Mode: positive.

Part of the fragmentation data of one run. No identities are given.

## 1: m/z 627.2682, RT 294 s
strong (>30%): 624.0318 625.3549 627.2704
medium (5-30%): 227.0574 227.1271 245.0710 439.1642 457.1768 611.3497 624.3107

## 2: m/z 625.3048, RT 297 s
strong (>30%): 622.0281 623.3047
medium (5-30%): 540.0038 623.0298
weak (<5%): 477.9891

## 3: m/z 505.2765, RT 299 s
strong (>30%): 317.1717 505.2731
medium (5-30%): 318.1750 319.1817 326.2653 503.2653 503.2954 503.3290
weak (<5%): 95.0535 490.2860

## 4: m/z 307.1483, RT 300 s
strong (>30%): 125.0934 209.0467 227.0604 245.0683 263.0741 307.1452
medium (5-30%): 153.0193 171.0352 199.0653 213.1154

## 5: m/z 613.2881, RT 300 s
strong (>30%): 425.1865 611.3055 613.2855
medium (5-30%): 227.0580 227.1288 245.0687 387.2441 423.1985 453.1829 581.3467

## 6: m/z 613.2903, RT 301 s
strong (>30%): 227.1273 611.3041 611.3479 613.2911
medium (5-30%): 123.0812 171.0995 401.2272 425.1890 437.2115 599.3491

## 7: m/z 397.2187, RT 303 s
strong (>30%): 397.2214
medium (5-30%): 99.0451 125.0912 135.0831 165.0869 227.1298 295.2394 341.2548 353.1648 395.2425

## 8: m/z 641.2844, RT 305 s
strong (>30%): 227.1255 245.0701 453.1765 641.2866
medium (5-30%): 227.0601 471.1815 638.3074 638.3952 639.3305 639.3667

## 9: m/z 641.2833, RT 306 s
strong (>30%): 227.1281 453.1801 638.3204 641.2863
medium (5-30%): 209.1196 245.0714 471.1824 639.3269 639.3707 639.4163

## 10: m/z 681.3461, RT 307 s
strong (>30%): 681.3474
medium (5-30%): 227.1332 267.1212 338.2362 367.2070 369.2042 493.2518 678.3867 679.3456 679.4653

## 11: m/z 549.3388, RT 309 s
strong (>30%): 547.3434 549.3405
medium (5-30%): 143.1033 198.0892 235.0979 245.1393 267.1681 449.2446 546.3455 547.2863

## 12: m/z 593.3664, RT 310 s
strong (>30%): 593.3618
medium (5-30%): 169.0851 227.1305 231.1124 387.2471 397.2256 402.2555 411.3231 590.3341 591.3148

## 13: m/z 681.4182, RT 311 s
strong (>30%): 681.4166
medium (5-30%): 81.0731 165.0875 184.0686 367.2103 526.2456 678.2991 678.4220 679.3567 679.4492

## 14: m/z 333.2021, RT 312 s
strong (>30%): 331.1910 333.2020
medium (5-30%): 97.1033 139.0675 165.0871 209.1255 237.1280 277.2260 311.1518 331.2263

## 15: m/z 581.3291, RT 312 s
strong (>30%): 581.3308
medium (5-30%): 163.0755 209.1126 209.1502 293.2194 407.2362 416.3036 578.3378 579.3143 579.3509

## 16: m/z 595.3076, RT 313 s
strong (>30%): 593.3304 595.3076
medium (5-30%): 211.0942 351.2075 407.1999 557.3373 592.3352
weak (<5%): 125.0938 151.0722 181.0797

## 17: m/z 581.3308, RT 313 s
strong (>30%): 578.3467 579.3329 581.3260
medium (5-30%): 133.1021 135.0853 169.1188 195.0632 307.1944 381.2235 579.2739

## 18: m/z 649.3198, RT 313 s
strong (>30%): 649.3217
medium (5-30%): 173.0997 335.2193 337.1034 459.2664 461.2116 646.3699 647.3495 647.4154
weak (<5%): 337.2419

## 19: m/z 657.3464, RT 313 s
strong (>30%): 125.0928 171.1005 227.1275 397.2240 415.2318 469.2426 655.3481
medium (5-30%): 135.0849 157.0897 179.1038

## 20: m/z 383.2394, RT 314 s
strong (>30%): 383.2409
medium (5-30%): 81.0713 91.0523 148.1164 201.1588 263.1479 280.1718 338.2984 365.2122 381.2538

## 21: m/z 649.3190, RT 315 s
strong (>30%): 649.3161
medium (5-30%): 184.0679 227.1301 249.1010 257.1550 423.1949 505.2911 629.3393 646.3638 647.3550

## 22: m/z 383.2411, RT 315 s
strong (>30%): 383.2407
medium (5-30%): 97.0998 166.0933 183.1226 277.2258 291.1440 309.2040 338.3058 363.6652 381.2527

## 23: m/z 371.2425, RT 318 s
strong (>30%): 371.2419
medium (5-30%): 83.0846 117.0624 171.1023 189.1113 193.1228 268.2624 293.2003 369.2372 369.2986

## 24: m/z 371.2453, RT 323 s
strong (>30%): 371.2433
medium (5-30%): 83.0812 97.1044 127.1097 128.0606 171.1030 293.2086 311.2144 331.1685 369.2969

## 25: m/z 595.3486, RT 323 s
strong (>30%): 595.3425
medium (5-30%): 171.1012 184.0738 267.1441 305.2001 407.2542 414.2650 592.3513 593.2850 593.3271

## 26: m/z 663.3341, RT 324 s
strong (>30%): 663.3339
medium (5-30%): 171.0984 184.0751 227.1220 249.1129 475.2423 661.3782
weak (<5%): 135.0788 349.2018 625.3966

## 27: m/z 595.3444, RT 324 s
strong (>30%): 595.3464
medium (5-30%): 123.0410 125.0948 151.1096 209.1303 335.2033 337.2338 407.2436 593.3229 593.3741

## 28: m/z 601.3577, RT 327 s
strong (>30%): 227.1252 397.2214 413.2540 415.2321 583.3491
medium (5-30%): 123.1148 228.1299 414.2573 584.3469 599.3509

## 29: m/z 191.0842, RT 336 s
strong (>30%): 119.0476 191.0838
medium (5-30%): 107.0865 109.0998 116.0579 120.0514 133.1009 165.0561 175.0819 189.0676

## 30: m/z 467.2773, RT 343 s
strong (>30%): 467.2768
medium (5-30%): 121.1021 157.1246 179.1419 217.1560 363.1721 447.3100 451.3384 465.2755 465.3430

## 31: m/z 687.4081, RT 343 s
strong (>30%): 687.4066
medium (5-30%): 127.1127 209.1516 227.1272 481.2905 485.3485 503.3417 684.3782 685.3860 685.4459

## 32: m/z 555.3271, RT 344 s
strong (>30%): 553.3007 555.3287
medium (5-30%): 145.1020 239.1868 289.1724 365.1944 423.1929 477.3340 531.2745 552.3140

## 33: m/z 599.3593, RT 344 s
strong (>30%): 599.3546
medium (5-30%): 133.0861 149.0951 227.1221 596.3163 597.3291 597.3593
weak (<5%): 565.4236 579.3694 581.3639

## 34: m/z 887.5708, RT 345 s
strong (>30%): 887.5707
weak (<5%): 179.0717 183.1037 195.0722 309.2165 415.2378 525.3032 883.6112 885.5145 885.5565

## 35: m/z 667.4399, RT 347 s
strong (>30%): 667.4377
weak (<5%): 133.0838 199.0974 201.1259 227.1322 341.2162 354.2672 650.4473 664.4145 665.4041

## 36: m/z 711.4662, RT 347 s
strong (>30%): 711.4652
weak (<5%): 209.1227 213.1099 385.1797 665.4354 691.3981 707.5109 708.4026 709.3833 709.4252

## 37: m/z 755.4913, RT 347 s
strong (>30%): 755.4894
medium (5-30%): 753.4424
weak (<5%): 192.1018 227.1312 237.0033 389.1711 399.2005 721.4198 752.4283 753.5100

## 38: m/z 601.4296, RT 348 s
strong (>30%): 599.3521
medium (5-30%): 125.0958 133.0630 133.0829 135.0783 255.2336 412.2972 425.3370 565.3385 565.3932

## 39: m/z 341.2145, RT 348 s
strong (>30%): 123.1160 159.0100 341.2099
medium (5-30%): 91.0525 105.0676 135.1235 143.0478 185.1189 223.0819 333.2047

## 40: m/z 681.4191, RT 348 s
strong (>30%): 679.4015 681.4196
medium (5-30%): 95.0851 189.1057 227.1224 341.2200 359.2255 367.2305 492.3370 623.4093

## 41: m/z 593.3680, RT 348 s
strong (>30%): 593.3637
medium (5-30%): 149.0942 151.1127 185.0941 186.1454 193.1257 227.1271 535.3609 590.3315 591.3354

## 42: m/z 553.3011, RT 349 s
strong (>30%): 553.2964
medium (5-30%): 89.0597 265.1779 329.2236 380.2094 393.2278 399.2466 533.3497 537.3203 551.2706

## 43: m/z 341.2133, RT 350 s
strong (>30%): 341.2141
medium (5-30%): 83.0875 91.0549 135.1138 171.0094 199.0407 211.1572 325.2813 339.2538 339.2939

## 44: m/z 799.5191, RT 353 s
strong (>30%): 799.5173
medium (5-30%): 797.5042
weak (<5%): 125.0944 143.0685 415.1803 433.1900 795.4444 795.4775 796.5516 797.4351

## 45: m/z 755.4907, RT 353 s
strong (>30%): 755.4911
medium (5-30%): 753.4116 753.4771
weak (<5%): 89.0564 153.0820 429.2318 467.3196 625.3578 752.3911 752.4656

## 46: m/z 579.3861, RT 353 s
strong (>30%): 579.3864
medium (5-30%): 577.3701
weak (<5%): 125.0954 189.1179 287.0244 463.2631 559.3609 563.3976 565.4025 576.3218

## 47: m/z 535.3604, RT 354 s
strong (>30%): 535.3608
medium (5-30%): 533.3447
weak (<5%): 117.0732 133.0965 192.1138 245.1408 355.2834 405.2235 479.3239 515.3455

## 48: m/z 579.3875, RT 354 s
strong (>30%): 577.3684 579.3864
weak (<5%): 215.1403 245.2263 285.0090 400.3004 499.3326 537.2496 559.3685 577.4434

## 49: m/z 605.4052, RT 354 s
strong (>30%): 425.3415 426.3463 605.4074
medium (5-30%): 335.2183 407.3274 427.3522 525.3064 527.3143 603.3376 603.3763

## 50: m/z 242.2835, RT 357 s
strong (>30%): 242.2822
medium (5-30%): 135.0801 149.1320 160.1159 164.0777 203.1222 220.1022 227.1497 231.0931

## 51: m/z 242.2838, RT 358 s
strong (>30%): 242.2859
medium (5-30%): 95.0886 111.1139 135.1143 186.1039 207.1346 211.1129 223.0980
weak (<5%): 135.0786 205.1242

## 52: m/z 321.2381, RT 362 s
strong (>30%): 321.2380
medium (5-30%): 137.1360 139.1254 151.1126 263.2487 275.1418 281.2465 303.2238 305.2472 319.2299

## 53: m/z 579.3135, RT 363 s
strong (>30%): 579.3130
medium (5-30%): 209.0758 301.1384 391.2037 393.2276 576.3487 577.3354
weak (<5%): 227.1294 267.1168 576.3079

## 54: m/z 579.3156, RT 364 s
strong (>30%): 579.3145
medium (5-30%): 209.0760 301.1376 391.2094 435.2016 577.3380
weak (<5%): 109.0662 386.1843 393.2325 576.3352

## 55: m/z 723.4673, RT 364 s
strong (>30%): 723.4629
medium (5-30%): 720.4484 721.4165
weak (<5%): 133.0887 153.0916 184.0712 385.1883 719.4407 720.4085 720.4790

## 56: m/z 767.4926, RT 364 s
strong (>30%): 767.4901
medium (5-30%): 764.4154 764.4518 765.4326
weak (<5%): 163.1144 183.1339 211.0906 227.1245 747.4455 763.4558

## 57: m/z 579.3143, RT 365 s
strong (>30%): 579.3127
medium (5-30%): 435.1990 577.3662
weak (<5%): 209.0770 245.1372 301.1444 391.2074 393.2281 576.3094 576.3497

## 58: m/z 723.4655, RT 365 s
strong (>30%): 723.4638
medium (5-30%): 383.2080 707.4106 720.4711 721.4210 721.4750
weak (<5%): 149.0931 223.1366 339.2095 720.3873

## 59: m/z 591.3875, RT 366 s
strong (>30%): 591.3874
medium (5-30%): 319.2218 589.3732
weak (<5%): 261.1590 293.2014 321.2406 371.2397 573.3416 588.3681 588.4256

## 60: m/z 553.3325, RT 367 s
strong (>30%): 553.3318
medium (5-30%): 409.2182
weak (<5%): 133.0824 211.0958 343.2417 371.2352 393.2245 539.3180 550.3600 551.3110
